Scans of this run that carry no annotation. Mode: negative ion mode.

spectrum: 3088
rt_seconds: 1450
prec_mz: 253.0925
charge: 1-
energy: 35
data:
  115.056: 26
  133.083: 2
  136.982: 4
  164.077: 4
  179.089: 2
  207.148: 100
  209.041: 7
  225.198: 3
  235.177: 5

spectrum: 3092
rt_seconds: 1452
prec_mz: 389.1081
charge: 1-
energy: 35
data:
  112.972: 6
  118.983: 11
  125.020: 2
  128.867: 1
  130.932: 6
  142.022: 1
  143.004: 4
  161.138: 2
  165.130: 4
  170.085: 4
  208.930: 9
  210.878: 1
  217.020: 2
  227.028: 23
  233.235: 1
  254.820: 3
  257.046: 1
  268.244: 2
  271.006: 1
  273.074: 18
  283.008: 3
  299.244: 2
  300.984: 4
  302.211: 1
  304.813: 1
  309.235: 2
  315.354: 4
  326.233: 2
  327.330: 1
  341.270: 7
  342.426: 16
  343.097: 100
  345.211: 9
  356.892: 2
  371.054: 17

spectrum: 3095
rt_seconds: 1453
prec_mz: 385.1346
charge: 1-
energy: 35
data:
  339.162: 100

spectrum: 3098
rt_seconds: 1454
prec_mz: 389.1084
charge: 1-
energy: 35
data:
  112.980: 17
  115.147: 5
  118.972: 35
  131.039: 27
  143.071: 9
  154.053: 2
  165.210: 2
  170.158: 2
  180.103: 4
  180.823: 2
  191.055: 4
  208.967: 9
  213.893: 3
  227.065: 49
  264.177: 3
  271.021: 2
  272.899: 13
  274.937: 6
  292.843: 3
  309.197: 6
  311.052: 10
  315.967: 2
  317.033: 2
  321.063: 4
  325.883: 3
  327.068: 2
  329.132: 22
  331.743: 3
  341.334: 9
  342.376: 26
  343.233: 100
  345.280: 33
  353.225: 4
  361.264: 2
  370.775: 11
  371.390: 3

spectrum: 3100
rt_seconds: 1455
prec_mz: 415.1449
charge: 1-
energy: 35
data:
  369.264: 100

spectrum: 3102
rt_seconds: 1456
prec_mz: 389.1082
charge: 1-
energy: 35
data:
  101.104: 3
  112.934: 51
  125.164: 3
  130.938: 15
  142.886: 20
  149.185: 4
  160.988: 4
  167.981: 9
  179.036: 6
  180.993: 15
  181.911: 4
  199.986: 3
  202.117: 3
  208.878: 24
  225.105: 3
  227.126: 43
  235.150: 4
  238.079: 7
  241.933: 4
  253.007: 2
  254.837: 4
  258.115: 10
  272.056: 8
  273.127: 16
  283.129: 9
  309.049: 4
  313.078: 12
  317.189: 2
  327.166: 4
  341.204: 34
  342.267: 32
  343.196: 100
  345.106: 15
  353.267: 4
  355.068: 5
  371.175: 43

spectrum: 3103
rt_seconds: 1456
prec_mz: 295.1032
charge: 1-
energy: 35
data:
  115.003: 11
  118.973: 2
  133.106: 7
  142.957: 2
  158.986: 2
  161.050: 2
  179.046: 4
  181.030: 4
  237.177: 2
  249.047: 100
  251.068: 22
  276.996: 4

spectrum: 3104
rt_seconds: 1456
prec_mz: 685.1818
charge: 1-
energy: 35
data:
  217.002: 2
  218.184: 1
  303.021: 4
  304.148: 3
  321.042: 3
  322.001: 2
  345.281: 3
  346.154: 3
  363.148: 5
  497.876: 2
  512.351: 2
  521.238: 7
  522.189: 9
  539.131: 5
  540.153: 5
  581.409: 10
  582.260: 12
  625.239: 9
  626.193: 16
  667.278: 30
  668.260: 100

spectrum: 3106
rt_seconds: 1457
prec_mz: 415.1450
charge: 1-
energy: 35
data:
  369.204: 100

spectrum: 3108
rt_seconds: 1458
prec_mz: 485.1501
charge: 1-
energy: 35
data:
  191.063: 2
  274.176: 1
  305.168: 2
  306.116: 2
  323.092: 3
  329.211: 1
  365.022: 1
  367.157: 2
  369.190: 100
  387.298: 5
  405.201: 3
  421.942: 2
  439.330: 12
  441.314: 7
  467.282: 8
  468.461: 2

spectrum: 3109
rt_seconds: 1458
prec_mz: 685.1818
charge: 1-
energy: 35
data:
  217.075: 3
  242.044: 1
  285.214: 1
  303.170: 9
  304.292: 7
  321.062: 9
  322.200: 3
  345.007: 12
  346.013: 3
  363.256: 5
  364.216: 2
  437.081: 1
  438.049: 2
  478.931: 3
  497.190: 1
  509.306: 1
  521.246: 12
  522.297: 17
  528.092: 2
  538.537: 2
  539.179: 7
  540.057: 7
  581.278: 12
  582.193: 21
  625.211: 9
  626.290: 27
  667.301: 77
  668.235: 100

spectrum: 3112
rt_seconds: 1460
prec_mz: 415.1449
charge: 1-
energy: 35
data:
  369.184: 100
  379.324: 1

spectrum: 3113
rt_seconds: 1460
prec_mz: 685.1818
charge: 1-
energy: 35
data:
  198.965: 1
  216.988: 2
  303.107: 5
  304.121: 2
  321.078: 5
  345.220: 5
  346.105: 5
  363.298: 4
  364.297: 1
  480.236: 1
  521.264: 8
  522.202: 10
  539.230: 2
  540.221: 7
  581.206: 8
  582.244: 12
  626.078: 18
  641.868: 1
  644.261: 1
  663.389: 1
  667.283: 50
  668.295: 100

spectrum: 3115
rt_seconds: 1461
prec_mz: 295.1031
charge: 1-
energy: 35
data:
  88.945: 1
  100.882: 2
  112.978: 2
  115.063: 5
  118.989: 2
  133.057: 2
  159.002: 2
  160.939: 1
  164.794: 1
  178.924: 2
  183.220: 1
  186.913: 2
  203.113: 1
  208.923: 2
  237.143: 3
  249.097: 100
  251.075: 37
  277.052: 1

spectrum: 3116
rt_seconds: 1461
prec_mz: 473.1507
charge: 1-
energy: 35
data:
  132.976: 13
  191.136: 2
  265.109: 24
  267.308: 2
  273.159: 4
  281.107: 2
  306.275: 4
  307.111: 13
  310.884: 8
  337.289: 6
  339.164: 12
  340.058: 2
  341.245: 21
  342.158: 8
  352.057: 3
  353.161: 2
  357.026: 6
  367.022: 2
  372.235: 9
  381.398: 2
  382.839: 2
  385.130: 1
  387.187: 4
  389.276: 97
  393.230: 2
  409.366: 17
  410.302: 1
  426.721: 52
  427.326: 100
  428.388: 2
  429.195: 7
  438.401: 2
  443.391: 4
  454.313: 2
  455.241: 49
  463.661: 7

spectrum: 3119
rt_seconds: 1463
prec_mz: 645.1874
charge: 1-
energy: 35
data:
  304.965: 1
  321.259: 1
  377.147: 3
  381.194: 3
  403.276: 1
  421.056: 1
  435.103: 3
  453.298: 9
  471.330: 1
  495.104: 1
  513.238: 34
  514.025: 1
  525.350: 2
  535.105: 2
  567.215: 29
  585.277: 100
  603.246: 9
  613.454: 3
  627.055: 2

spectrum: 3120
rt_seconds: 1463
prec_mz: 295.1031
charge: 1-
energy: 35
data:
  88.863: 2
  103.143: 1
  115.013: 4
  133.094: 6
  160.945: 6
  178.970: 4
  181.190: 3
  207.087: 2
  222.981: 1
  233.195: 3
  237.232: 1
  249.130: 100
  251.183: 38
  277.081: 6

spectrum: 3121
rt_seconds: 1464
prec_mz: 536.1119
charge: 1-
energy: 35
data:
  178.999: 4
  196.974: 9
  230.981: 4
  254.120: 16
  263.049: 2
  272.221: 6
  286.281: 3
  287.957: 4
  320.093: 4
  323.172: 12
  326.194: 2
  337.905: 2
  341.193: 30
  357.237: 3
  365.329: 4
  373.202: 23
  376.304: 2
  382.686: 5
  383.290: 15
  388.922: 4
  395.253: 6
  401.242: 4
  407.169: 22
  408.268: 2
  426.398: 6
  433.235: 5
  434.513: 8
  435.312: 6
  452.136: 33
  458.211: 6
  461.108: 10
  466.174: 6
  470.284: 100
  484.261: 30
  502.223: 61
  518.229: 91

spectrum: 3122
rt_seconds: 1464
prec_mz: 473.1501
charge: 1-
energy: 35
data:
  132.988: 18
  260.862: 2
  264.996: 6
  267.981: 1
  269.318: 3
  290.002: 4
  316.072: 1
  325.003: 2
  336.196: 8
  339.021: 12
  340.403: 12
  341.266: 3
  342.068: 2
  344.315: 8
  355.393: 1
  360.226: 4
  375.331: 4
  385.182: 6
  387.083: 4
  389.215: 39
  406.652: 3
  409.198: 22
  420.390: 5
  424.400: 4
  427.199: 100
  429.413: 6
  437.399: 3
  453.432: 3
  454.254: 6
  455.231: 35

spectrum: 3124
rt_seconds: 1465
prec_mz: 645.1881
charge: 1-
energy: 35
data:
  321.115: 3
  381.133: 5
  403.143: 2
  435.224: 3
  453.249: 12
  471.291: 2
  481.147: 1
  495.342: 3
  511.179: 1
  513.297: 39
  525.267: 3
  535.083: 2
  553.240: 2
  567.208: 31
  585.350: 100
  603.300: 5
  613.223: 3
  627.489: 2

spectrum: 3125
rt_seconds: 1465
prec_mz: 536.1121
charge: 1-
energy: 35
data:
  197.015: 4
  254.145: 20
  272.219: 7
  279.071: 3
  288.185: 3
  320.053: 4
  323.131: 16
  326.152: 3
  341.185: 26
  355.067: 3
  357.230: 4
  365.169: 3
  373.097: 39
  383.029: 9
  388.990: 8
  395.160: 7
  407.164: 20
  408.427: 4
  417.103: 6
  426.270: 11
  433.212: 8
  434.139: 4
  435.320: 9
  440.373: 3
  449.111: 3
  451.263: 3
  452.199: 31
  458.237: 9
  461.028: 4
  466.099: 3
  470.278: 100
  474.076: 4
  484.218: 22
  500.116: 4
  502.285: 45
  518.267: 100

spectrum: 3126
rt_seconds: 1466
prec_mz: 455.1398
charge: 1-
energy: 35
data:
  146.072: 1
  165.009: 2
  173.131: 3
  193.100: 1
  197.253: 1
  207.127: 1
  214.008: 2
  229.071: 3
  241.167: 2
  265.118: 2
  272.165: 2
  272.932: 1
  279.904: 2
  293.027: 4
  317.024: 2
  318.934: 1
  320.272: 5
  322.987: 3
  324.026: 3
  333.319: 5
  339.266: 100
  341.125: 4
  375.846: 1
  383.152: 3
  391.132: 9
  407.963: 3
  409.260: 54
  410.937: 7
  419.098: 3
  436.272: 2
  438.465: 3

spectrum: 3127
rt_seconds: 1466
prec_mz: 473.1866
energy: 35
data:
  133.081: 15
  172.954: 3
  177.077: 2
  179.112: 1
  191.208: 2
  245.041: 1
  265.096: 14
  269.185: 2
  275.142: 6
  307.221: 1
  309.087: 3
  326.290: 2
  337.030: 7
  339.070: 5
  340.297: 6
  341.293: 8
  343.303: 3
  344.897: 2
  349.087: 2
  358.371: 5
  358.998: 2
  367.066: 4
  374.954: 3
  377.197: 2
  378.843: 2
  381.411: 6
  387.329: 5
  389.259: 56
  396.967: 3
  398.322: 4
  409.247: 17
  411.134: 4
  427.132: 100
  428.983: 15
  454.088: 4
  455.266: 52

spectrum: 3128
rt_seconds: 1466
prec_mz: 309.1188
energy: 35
data:
  100.926: 11
  112.978: 11
  117.119: 3
  118.930: 15
  128.993: 34
  130.996: 7
  133.125: 1
  142.896: 4
  145.035: 2
  145.926: 1
  147.057: 100
  149.076: 1
  161.028: 12
  178.859: 3
  189.061: 2
  201.161: 2
  221.110: 2
  224.900: 1
  227.044: 3
  229.084: 2
  249.028: 5
  263.037: 38
  265.229: 4
  291.061: 10

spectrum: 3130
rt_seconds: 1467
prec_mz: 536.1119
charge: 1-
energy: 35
data:
  179.100: 6
  196.979: 6
  230.967: 3
  252.067: 4
  254.158: 16
  272.093: 6
  286.076: 2
  288.058: 4
  320.126: 4
  323.176: 14
  338.088: 2
  341.153: 26
  355.052: 3
  357.127: 6
  373.164: 25
  375.450: 3
  383.088: 16
  389.152: 2
  395.157: 3
  401.061: 2
  407.151: 21
  408.219: 4
  417.138: 5
  426.281: 8
  433.234: 4
  435.289: 7
  440.275: 5
  452.235: 35
  458.230: 5
  461.123: 7
  466.297: 2
  470.303: 100
  484.264: 25
  500.181: 5
  502.209: 57
  518.248: 83

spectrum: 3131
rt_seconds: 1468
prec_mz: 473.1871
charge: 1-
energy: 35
data:
  132.977: 11
  161.200: 5
  173.136: 2
  225.063: 5
  227.115: 2
  242.154: 3
  243.293: 5
  247.230: 11
  264.986: 11
  309.139: 2
  311.073: 2
  339.384: 8
  340.336: 7
  341.293: 7
  369.102: 2
  375.244: 3
  381.363: 5
  383.261: 3
  385.188: 2
  386.961: 4
  389.087: 31
  393.098: 7
  397.182: 3
  398.289: 3
  408.314: 3
  409.169: 15
  427.038: 100
  429.255: 16
  435.293: 4
  436.513: 1
  437.251: 1
  453.209: 5
  454.937: 21
  455.541: 4
  456.201: 4

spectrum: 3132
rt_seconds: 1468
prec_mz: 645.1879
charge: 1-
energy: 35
data:
  305.114: 1
  317.169: 1
  321.049: 1
  381.181: 4
  421.260: 2
  435.158: 4
  453.183: 10
  481.114: 1
  513.238: 39
  525.341: 2
  535.121: 1
  553.150: 2
  567.244: 28
  585.261: 100
  603.259: 10
  613.246: 3
  627.427: 2

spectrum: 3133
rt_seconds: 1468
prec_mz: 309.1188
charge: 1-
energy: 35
data:
  88.953: 2
  98.905: 1
  100.917: 14
  111.148: 1
  113.005: 9
  118.937: 8
  129.000: 38
  131.006: 4
  132.975: 2
  142.954: 4
  146.993: 100
  154.953: 2
  160.959: 6
  163.075: 2
  178.829: 6
  189.050: 2
  191.230: 1
  196.955: 1
  209.048: 1
  219.094: 1
  226.994: 1
  228.981: 1
  249.052: 2
  263.003: 34
  265.236: 4
  273.142: 3
  281.056: 2
  291.033: 9

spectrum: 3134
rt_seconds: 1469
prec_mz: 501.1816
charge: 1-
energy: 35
data:
  161.023: 48
  172.026: 8
  179.203: 4
  188.139: 4
  227.968: 10
  248.961: 4
  279.163: 10
  281.297: 3
  290.143: 3
  308.832: 3
  318.195: 7
  321.239: 5
  325.144: 5
  329.126: 50
  339.162: 100
  357.315: 5
  369.133: 19
  378.688: 3
  383.333: 38
  386.353: 8
  393.108: 3
  409.320: 4
  411.013: 6
  415.458: 6
  422.918: 5
  427.323: 5
  445.495: 8
  455.154: 85
  455.849: 4
  457.118: 13
  458.114: 10
  464.283: 25
  465.182: 9
  467.400: 10
  481.113: 9
  483.358: 38

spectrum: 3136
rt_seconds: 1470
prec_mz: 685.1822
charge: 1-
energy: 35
data:
  217.034: 2
  303.132: 4
  321.169: 7
  345.147: 5
  363.177: 4
  521.136: 21
  539.094: 10
  581.244: 18
  625.271: 13
  667.260: 100

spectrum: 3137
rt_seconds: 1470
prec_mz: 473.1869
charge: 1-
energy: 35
data:
  133.099: 53
  179.147: 6
  205.142: 12
  215.222: 2
  228.249: 2
  234.967: 3
  265.063: 47
  290.745: 5
  294.955: 11
  295.708: 3
  300.918: 5
  322.990: 1
  325.056: 7
  338.136: 6
  339.320: 21
  341.231: 5
  342.186: 9
  367.450: 5
  369.210: 13
  381.253: 3
  383.229: 6
  389.133: 47
  397.280: 4
  401.166: 1
  409.284: 3
  411.310: 6
  427.126: 100
  428.358: 2
  429.293: 7
  430.509: 6
  437.161: 2
  455.247: 19

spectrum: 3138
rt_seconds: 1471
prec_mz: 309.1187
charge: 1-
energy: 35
data:
  101.001: 14
  112.998: 8
  118.997: 6
  125.043: 2
  128.940: 33
  131.070: 2
  133.110: 2
  142.906: 3
  144.966: 2
  147.053: 100
  161.057: 8
  179.020: 4
  189.126: 2
  201.025: 5
  227.111: 2
  229.175: 1
  249.217: 2
  263.097: 32
  264.955: 1
  290.978: 10

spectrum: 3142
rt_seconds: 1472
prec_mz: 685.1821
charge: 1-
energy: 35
data:
  303.191: 5
  321.086: 6
  345.067: 5
  363.070: 3
  437.133: 1
  521.143: 16
  539.141: 9
  581.298: 16
  625.220: 8
  667.155: 100

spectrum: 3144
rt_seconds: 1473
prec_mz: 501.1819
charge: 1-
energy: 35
data:
  158.875: 8
  161.060: 7
  189.093: 4
  190.856: 8
  207.024: 4
  239.253: 6
  278.831: 4
  293.220: 4
  308.949: 12
  318.740: 6
  329.299: 27
  336.146: 4
  339.243: 88
  340.825: 8
  343.074: 4
  355.303: 4
  360.262: 6
  366.994: 11
  369.131: 41
  370.264: 6
  372.374: 5
  383.361: 8
  411.086: 20
  413.116: 6
  414.430: 5
  417.298: 7
  423.218: 13
  429.496: 9
  439.189: 7
  442.209: 9
  455.222: 100
  457.126: 26
  459.033: 25
  471.242: 5
  482.367: 7
  483.250: 14

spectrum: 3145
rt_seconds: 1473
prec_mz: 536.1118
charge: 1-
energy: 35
data:
  232.079: 4
  254.233: 4
  255.063: 10
  288.879: 3
  323.234: 4
  324.164: 7
  341.233: 10
  342.249: 18
  358.156: 5
  373.133: 13
  374.171: 24
  383.078: 3
  384.250: 10
  396.130: 5
  407.367: 9
  408.301: 16
  409.257: 4
  426.410: 3
  427.332: 5
  434.343: 7
  435.150: 10
  436.228: 8
  441.156: 3
  452.247: 4
  453.296: 29
  459.313: 3
  462.197: 3
  470.239: 14
  471.315: 91
  475.031: 4
  485.191: 19
  493.301: 3
  501.303: 6
  502.553: 6
  503.374: 45
  519.091: 100

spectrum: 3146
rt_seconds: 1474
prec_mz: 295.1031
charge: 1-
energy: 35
data:
  115.018: 1
  251.139: 100
  253.198: 4
  279.121: 2

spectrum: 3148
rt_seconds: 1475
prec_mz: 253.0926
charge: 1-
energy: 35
data:
  75.040: 2
  87.957: 1
  133.122: 6
  164.023: 6
  191.118: 5
  207.072: 100
  225.146: 8
  235.094: 2

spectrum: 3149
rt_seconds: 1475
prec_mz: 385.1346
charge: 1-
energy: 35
data:
  339.182: 100

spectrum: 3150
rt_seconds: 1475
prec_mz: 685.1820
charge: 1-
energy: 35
data:
  303.150: 5
  321.154: 6
  345.137: 3
  363.152: 4
  521.180: 16
  539.110: 7
  581.222: 15
  625.312: 7
  667.182: 100

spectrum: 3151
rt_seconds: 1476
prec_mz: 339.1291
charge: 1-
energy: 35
data:
  100.958: 2
  112.951: 1
  131.096: 2
  148.835: 1
  161.014: 7
  207.137: 100
  232.962: 1
  293.063: 5

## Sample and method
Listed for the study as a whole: Petroselinum crispum, blank sample
Acquired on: LTQ-FT (Thermo Fisher Scientific)
Run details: treatment: cultivation shelf grown; organism: Petroselinum crispum; tissue: shoot; cultivar: Paramount
Project: LC-MS analysis of parsley
Accession: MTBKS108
